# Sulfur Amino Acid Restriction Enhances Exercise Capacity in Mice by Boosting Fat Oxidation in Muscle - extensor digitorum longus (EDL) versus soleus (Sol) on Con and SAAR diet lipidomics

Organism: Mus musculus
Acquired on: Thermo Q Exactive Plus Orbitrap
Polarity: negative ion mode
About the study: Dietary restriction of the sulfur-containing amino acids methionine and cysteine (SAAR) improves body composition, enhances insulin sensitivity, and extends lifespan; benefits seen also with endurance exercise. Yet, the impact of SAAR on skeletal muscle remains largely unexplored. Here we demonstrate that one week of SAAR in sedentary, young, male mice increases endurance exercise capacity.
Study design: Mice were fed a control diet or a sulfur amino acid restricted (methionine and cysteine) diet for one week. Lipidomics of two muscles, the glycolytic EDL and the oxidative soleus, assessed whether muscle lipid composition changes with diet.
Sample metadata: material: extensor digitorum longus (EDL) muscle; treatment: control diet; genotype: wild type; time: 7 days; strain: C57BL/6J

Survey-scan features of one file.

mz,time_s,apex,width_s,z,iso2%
299.223,448,2.1e6,14,1,-
401.187,450,5.0e6,11,1,4
339.254,450,1.7e6,15,1,-
275.165,454,4.7e6,10,1,-
383.280,454,4.6e6,13,1,-
267.197,454,2.2e6,13,1,-
253.217,455,7.2e6,11,1,-
355.285,455,2.8e6,19,1,-
371.199,455,2.7e6,11,1,30
456.333,455,1.7e6,11,1,-
271.228,457,6.6e6,35,1,-
283.228,457,3.9e6,13,1,-
325.184,458,2.8e7,13,1,5
353.270,458,1.9e6,22,1,-
315.196,461,7.7e6,19,1,-
388.155,462,4.4e6,11,1,5
301.181,462,2.7e6,10,1,-
295.228,464,2.8e6,15,1,-
233.155,466,1.4e8,8,1,1
313.181,468,9.7e7,10,1,2
247.170,468,1.3e7,8,1,2
277.181,468,9.5e6,10,1,2
395.184,468,2.9e6,10,1,-
474.022,468,1.8e6,10,1,88
369.301,468,1.5e6,11,1,-
297.243,469,3.7e7,10,1,2
275.165,469,1.0e7,15,1,-
279.233,469,1.0e7,11,1,2
482.348,469,3.8e6,11,1,-
345.207,471,1.6e7,11,1,3
327.197,472,4.0e6,10,1,-
339.200,473,1.1e7,17,1,5
270.216,473,2.9e6,54,-,-
249.150,473,2.8e6,10,1,-
327.254,475,7.6e6,11,1,3
367.285,478,5.4e6,11,1,-
273.135,478,2.4e6,11,1,6
311.259,479,7.6e6,10,1,2
255.233,480,2.1e7,11,1,1
458.349,480,5.8e6,11,1,5
626.347,480,3.4e6,13,1,-
455.338,480,1.6e6,13,1,-
269.212,482,1.6e7,54,-,-
602.346,483,2.0e6,17,-,-
317.212,484,1.2e7,11,1,2
578.346,484,7.9e6,18,1,6
341.270,484,3.8e6,10,1,4
521.363,486,2.4e7,11,1,4
425.327,486,3.2e6,14,1,-
524.278,489,5.5e6,11,1,6
305.212,489,1.8e6,44,-,-
397.332,490,2.0e6,11,1,-
327.197,491,3.1e6,10,1,-
281.249,493,2.1e7,11,1,2
484.364,493,8.5e6,11,1,5
552.273,494,2.1e6,11,1,-
257.155,496,2.4e7,10,1,2
299.259,496,1.1e7,32,1,-
331.192,496,7.8e6,10,1,3
221.155,496,4.6e6,10,1,-
685.396,496,3.1e6,11,1,-
325.275,496,2.9e6,12,1,-
309.244,496,1.9e6,10,1,-
315.254,497,4.0e6,19,1,2
250.145,498,2.0e7,10,1,1
554.346,500,7.6e7,13,1,6
636.350,500,2.7e6,13,1,-
480.310,501,4.1e6,13,1,5
307.228,503,2.2e6,11,1,-
277.166,503,1.5e6,10,1,-
473.282,504,8.8e6,14,1,6
337.275,505,2.1e6,14,1,-
329.176,507,6.4e6,10,1,-
249.150,508,4.1e6,13,1,-
452.278,508,4.0e6,11,1,4
339.290,511,2.7e7,10,1,3
345.207,511,1.9e6,10,1,-
580.362,512,1.2e7,13,1,6
297.244,514,2.7e7,50,1,2
369.301,515,6.5e6,11,1,3
321.244,517,2.9e6,13,1,-
409.332,519,3.0e6,13,1,-
213.186,524,5.1e6,14,1,-
353.306,524,4.9e6,10,1,2
319.228,525,1.5e7,11,1,2
271.170,525,1.2e7,10,1,2
283.264,526,7.3e6,11,1,2
486.380,526,2.9e6,10,1,5
383.317,526,2.2e6,10,1,-
269.212,528,1.1e7,10,1,2
377.233,528,2.9e6,10,1,-
237.186,531,1.8e6,8,1,-
436.283,532,2.1e6,11,1,-
504.266,535,2.2e6,10,1,7
271.228,543,3.5e6,11,1,-
685.396,543,2.4e6,10,1,11
315.197,543,2.0e6,11,1,-
367.322,543,1.5e6,16,1,-
462.299,545,1.6e6,11,1,-
317.212,549,1.8e6,10,-,-
582.378,550,5.2e7,10,1,7
664.381,550,2.4e6,10,1,8
508.341,550,2.2e6,10,1,7
213.186,556,4.2e6,11,1,-
297.186,557,2.0e7,10,1,2
480.310,560,5.6e6,10,1,4
381.338,561,1.7e7,10,1,3
751.577,561,1.5e6,17,1,38
411.348,563,3.9e6,13,1,-
317.212,567,2.0e6,20,1,-
928.555,567,1.7e6,28,1,-
367.189,567,1.7e6,10,1,-
285.186,568,6.8e6,10,1,-
255.175,568,3.1e6,10,1,-
451.379,568,2.5e6,14,1,-
655.421,570,9.4e6,10,1,11
607.377,570,1.7e6,8,1,-
691.398,571,6.5e6,8,1,31
718.417,571,3.9e6,8,1,11
955.629,571,2.5e6,8,1,22
299.202,573,6.0e8,10,1,2
311.201,573,3.5e7,10,1,-
621.392,573,2.6e7,8,1,10
381.204,573,1.6e7,11,1,3
599.410,573,7.8e6,8,1,9
241.217,573,6.1e6,14,1,-
357.160,573,3.6e6,8,1,29
633.392,573,3.1e6,10,1,-
384.179,573,2.6e6,8,1,-
943.582,573,2.2e6,8,1,-
395.189,573,1.9e6,10,1,-
395.353,575,3.8e6,10,1,-
425.363,575,2.3e6,10,1,-
613.427,578,3.9e6,7,1,-
635.408,580,8.5e6,8,1,11
649.424,581,1.8e7,8,1,11
627.442,581,1.0e7,8,1,13
371.176,581,2.1e6,10,1,33
398.195,581,1.8e6,10,1,-
313.217,582,4.1e8,21,1,3
395.220,582,1.2e7,21,1,4
409.205,582,1.8e6,19,1,12
643.494,584,2.3e6,8,1,11
297.244,585,1.9e7,10,1,2
541.426,585,2.0e6,7,1,-
227.202,587,7.7e7,10,1,1
309.205,587,1.7e6,8,1,-
464.314,588,2.1e6,11,1,-
255.233,591,7.0e6,15,1,-
313.037,591,2.8e6,6,1,-
277.217,592,1.7e6,13,1,-
637.424,594,6.4e6,13,1,11
313.399,594,1.7e6,6,1,-
325.217,595,3.6e6,22,1,-
615.442,595,2.1e6,13,1,16
742.631,599,2.0e7,8,1,11
715.613,599,1.9e7,8,1,33
625.424,599,4.4e6,14,1,11
603.442,599,2.9e6,11,1,11
839.618,599,2.3e6,15,1,-
301.388,599,1.7e6,10,1,-
739.657,600,1.9e7,10,1,12
981.859,600,2.6e6,10,1,25
299.259,602,5.2e6,10,1,-
301.217,603,2.0e8,22,1,2
253.217,605,1.0e7,15,1,-
383.220,605,6.6e6,24,1,4
859.587,605,5.2e6,14,1,24
745.610,605,1.5e6,14,1,17
759.626,606,7.0e7,12,1,14
762.600,606,5.0e7,14,1,13
735.581,606,4.3e7,14,1,38
610.409,609,1.5e6,10,1,9
242.176,612,1.7e6,10,1,-
372.291,612,1.5e6,10,1,-
269.249,613,1.7e6,35,1,-
241.217,619,3.2e7,10,1,1
423.384,619,1.3e7,10,1,4
453.395,619,2.7e6,10,1,4
327.233,626,1.1e7,10,1,3
279.233,628,3.2e7,8,1,2
242.176,633,2.4e6,10,1,-
437.400,634,1.9e6,11,1,-
381.229,635,2.2e7,8,1,5
441.250,635,1.6e7,8,1,5
417.205,635,5.0e6,8,1,38
763.465,635,1.8e6,8,1,30
685.470,638,7.1e6,11,1,17
395.244,638,2.5e6,15,1,4
449.254,638,2.3e6,11,1,5
267.233,642,1.9e6,17,1,-
303.233,644,1.6e8,14,1,2
283.264,644,9.8e6,14,1,1
385.236,645,8.1e6,14,1,3
629.455,645,3.0e6,10,1,13
329.249,645,2.0e6,10,1,-
661.541,647,1.5e6,7,1,-
848.566,648,4.7e6,10,1,-
417.322,648,2.4e6,7,1,-
559.473,651,6.0e6,10,1,10
